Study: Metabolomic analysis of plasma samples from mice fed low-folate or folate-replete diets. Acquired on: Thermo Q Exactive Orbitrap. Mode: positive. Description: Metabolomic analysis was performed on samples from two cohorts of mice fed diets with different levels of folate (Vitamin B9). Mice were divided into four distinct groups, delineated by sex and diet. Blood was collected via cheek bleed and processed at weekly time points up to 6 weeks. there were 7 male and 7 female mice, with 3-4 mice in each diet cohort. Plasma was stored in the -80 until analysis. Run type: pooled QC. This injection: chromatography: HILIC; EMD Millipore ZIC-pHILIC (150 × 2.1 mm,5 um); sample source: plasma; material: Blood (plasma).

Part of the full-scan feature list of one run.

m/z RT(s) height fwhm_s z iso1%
180.102 323 8.2e4 30 - -
219.174 323 7.8e4 15 - -
295.158 323 7.8e4 36 - -
431.305 324 1.7e5 31 - -
244.111 324 1.2e5 18 - -
123.080 324 9.5e4 14 - -
126.055 324 9.4e4 18 - -
85.076 325 4.4e5 5 - -
103.087 325 2.2e5 8 - -
151.097 325 2.0e5 5 - -
213.196 325 1.9e5 25 - -
137.082 325 1.6e5 13 - -
128.954 325 1.4e5 19 - -
139.098 325 1.4e5 23 - -
138.103 325 1.0e5 12 - -
178.086 325 9.8e4 25 - -
148.097 326 3.6e5 24 - -
429.132 326 1.3e5 15 - -
236.916 326 8.8e4 11 - -
217.118 326 8.8e4 32 - -
229.101 326 8.3e4 12 - -
165.102 326 8.0e4 23 - -
430.302 328 6.6e5 43 - -
455.188 329 5.9e5 17 - -
277.116 329 1.0e5 24 - -
324.845 331 2.7e5 16 - -
322.847 331 1.7e5 26 - -
326.844 331 1.1e5 19 - -
182.027 332 2.3e5 13 - -
316.223 332 1.0e5 30 - -
130.159 333 5.3e5 33 - -
258.108 333 1.1e5 28 - -
192.123 333 9.8e4 13 - -
140.071 335 1.3e5 19 - -
217.033 335 9.8e4 12 - -
305.966 335 7.9e4 12 - -
121.072 336 5.7e5 15 - -
215.035 336 1.7e5 14 - -
132.096 337 2.9e5 9 - -
263.168 337 2.1e5 18 - -
